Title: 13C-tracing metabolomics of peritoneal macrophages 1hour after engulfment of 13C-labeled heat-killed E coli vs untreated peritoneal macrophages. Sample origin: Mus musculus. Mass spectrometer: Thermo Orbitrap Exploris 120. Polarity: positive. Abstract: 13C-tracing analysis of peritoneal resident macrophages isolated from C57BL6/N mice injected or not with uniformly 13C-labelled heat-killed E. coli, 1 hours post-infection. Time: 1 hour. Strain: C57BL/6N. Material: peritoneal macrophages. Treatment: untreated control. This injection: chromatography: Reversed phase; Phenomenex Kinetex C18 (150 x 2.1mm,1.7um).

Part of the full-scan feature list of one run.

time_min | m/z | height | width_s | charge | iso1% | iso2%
2.42 | 854.587 | 1.1e5 | 1 | - | - | -
2.42 | 855.565 | 9.8e4 | 2 | - | - | -
2.42 | 438.786 | 7.1e4 | 1 | - | - | -
2.42 | 786.505 | 7.0e4 | 11 | - | - | -
2.42 | 108.068 | 6.8e4 | 2 | - | - | -
2.42 | 375.120 | 3.7e5 | 1 | - | - | -
2.42 | 573.907 | 2.5e5 | 3 | 2 | 57 | -
2.42 | 417.264 | 2.3e5 | 2 | 2 | 42 | -
2.42 | 835.667 | 2.1e5 | 39 | - | - | -
2.42 | 571.429 | 2.0e5 | 3 | 2 | 51 | -
2.42 | 815.514 | 1.7e5 | 2 | - | - | -
2.42 | 353.139 | 1.6e5 | 1 | - | - | -
2.42 | 353.801 | 9.2e4 | 8 | - | - | -
2.42 | 443.240 | 6.7e4 | 4 | - | - | -
2.42 | 394.840 | 6.4e4 | 3 | - | - | -
2.42 | 531.810 | 6.0e4 | 1 | - | - | -
2.43 | 151.098 | 2.8e5 | 2 | - | - | -
2.43 | 414.786 | 2.1e5 | 2 | 2 | 51 | -
2.43 | 155.129 | 2.0e5 | 2 | - | - | -
2.43 | 810.559 | 2.0e5 | 2 | 1 | 52 | -
2.43 | 716.523 | 1.9e5 | 25 | - | - | -
2.43 | 283.263 | 1.7e5 | 2 | - | - | -
2.43 | 811.539 | 1.3e5 | 2 | - | - | -
2.43 | 178.109 | 1.1e5 | 5 | - | - | -
2.43 | 153.113 | 4.4e5 | 2 | - | - | -
2.43 | 371.183 | 3.2e5 | 1 | - | - | -
2.43 | 165.113 | 2.3e5 | 2 | - | - | -
2.43 | 167.129 | 2.0e5 | 2 | - | - | -
2.43 | 192.124 | 1.3e5 | 2 | - | - | -
2.43 | 177.113 | 9.7e4 | 5 | - | - | -
2.43 | 195.174 | 9.0e4 | 2 | - | - | -
2.43 | 181.145 | 7.1e4 | 2 | - | - | -
2.43 | 576.886 | 6.4e4 | 2 | - | - | -
2.43 | 341.316 | 5.8e4 | 1 | - | - | -
2.43 | 766.538 | 6.6e5 | 10 | 1 | 45 | -
2.43 | 762.558 | 3.1e5 | 2 | 1 | 40 | 21
2.43 | 771.487 | 2.6e5 | 2 | 1 | 41 | -
2.43 | 767.513 | 2.1e5 | 1 | 1 | 37 | -
2.43 | 446.120 | 7.9e4 | 7 | - | - | -
2.43 | 809.651 | 6.8e4 | 21 | - | - | -
2.44 | 768.554 | 7.5e5 | 33 | 1 | 52 | -
2.44 | 467.102 | 6.5e5 | 4 | 1 | 31 | 16
2.44 | 722.506 | 6.0e5 | 2 | 1 | 45 | -
2.44 | 727.461 | 4.0e5 | 2 | 1 | 36 | -
2.44 | 764.523 | 3.7e5 | 10 | 1 | 48 | -
2.44 | 723.487 | 3.3e5 | 2 | 1 | 36 | -
2.44 | 299.258 | 1.9e5 | 2 | - | - | -
2.44 | 717.455 | 9.8e4 | 2 | - | - | -
2.44 | 753.525 | 7.8e4 | 31 | - | - | -
2.44 | 743.543 | 5.8e4 | 4 | - | - | -
2.44 | 683.435 | 4.6e5 | 2 | 1 | 42 | 14
2.44 | 111.522 | 1.9e5 | 3 | - | - | -
2.44 | 755.577 | 6.7e4 | 42 | - | - | -
2.45 | 678.479 | 7.3e5 | 2 | 1 | 41 | 10
2.45 | 407.847 | 2.6e5 | 42 | - | - | -
2.45 | 112.520 | 5.8e4 | 3 | - | - | -
2.45 | 634.453 | 9.4e5 | 2 | 1 | 32 | 11
2.45 | 674.505 | 5.5e5 | 2 | 1 | 42 | -
2.45 | 679.461 | 3.5e5 | 2 | 1 | 39 | -
2.45 | 448.291 | 1.5e5 | 2 | - | - | -
2.45 | 549.416 | 1.5e5 | 3 | 2 | 72 | -
2.45 | 174.128 | 1.4e5 | 97 | - | - | -
2.45 | 399.272 | 1.4e5 | 1 | - | - | -
2.45 | 706.593 | 1.3e5 | 9 | - | - | -
2.45 | 619.913 | 8.5e4 | 2 | - | - | -
2.45 | 641.926 | 7.2e4 | 1 | - | - | -
2.45 | 762.505 | 6.3e4 | 11 | - | - | -
2.46 | 99.056 | 9.3e5 | 2 | - | - | -
2.46 | 630.479 | 7.9e5 | 2 | 1 | 35 | -
2.46 | 639.408 | 6.4e5 | 2 | 1 | 28 | -
2.46 | 551.894 | 2.4e5 | 4 | 2 | 66 | -
2.46 | 70.065 | 1.2e5 | 2 | - | - | -
2.46 | 103.087 | 1.1e5 | 4 | - | - | -
2.46 | 355.246 | 1.1e5 | 1 | - | - | -
2.46 | 101.108 | 1.1e5 | 3 | - | - | -
2.46 | 128.118 | 7.3e5 | 2 | - | - | -
2.46 | 126.103 | 6.7e5 | 4 | - | - | -
2.46 | 595.382 | 6.2e5 | 2 | 1 | 34 | -
2.46 | 111.092 | 5.5e5 | 4 | - | - | -
2.46 | 635.435 | 5.1e5 | 2 | 1 | 33 | -
2.46 | 113.108 | 2.3e5 | 5 | - | - | -
2.46 | 399.358 | 2.0e5 | 3 | - | - | -
2.46 | 140.118 | 1.2e5 | 1 | - | - | -
2.46 | 394.338 | 1.0e5 | 36 | - | - | -
2.46 | 114.103 | 9.3e4 | 3 | - | - | -
2.46 | 107.061 | 7.0e4 | 2 | - | - | -
2.46 | 108.068 | 6.1e4 | 2 | - | - | -
2.46 | 421.340 | 6.0e4 | 3 | - | - | -
2.47 | 586.453 | 1.1e6 | 1 | 1 | 33 | -
2.47 | 590.427 | 9.9e5 | 2 | 1 | 31 | 7
2.47 | 591.408 | 7.3e5 | 1 | 1 | 29 | -
2.47 | 101.071 | 5.5e5 | 4 | - | - | -
2.47 | 353.300 | 1.7e5 | 41 | - | - | -
2.47 | 597.899 | 1.3e5 | 2 | 2 | 57 | -
2.47 | 361.271 | 5.6e4 | 1 | - | - | -
2.47 | 546.400 | 9.0e5 | 2 | 1 | 32 | 5
2.47 | 551.356 | 7.2e5 | 2 | 1 | 32 | -
2.47 | 595.421 | 9.6e4 | 2 | 2 | 95 | -
2.47 | 574.431 | 5.9e4 | 1 | - | - | -
2.47 | 782.061 | 5.7e4 | 3 | - | - | -
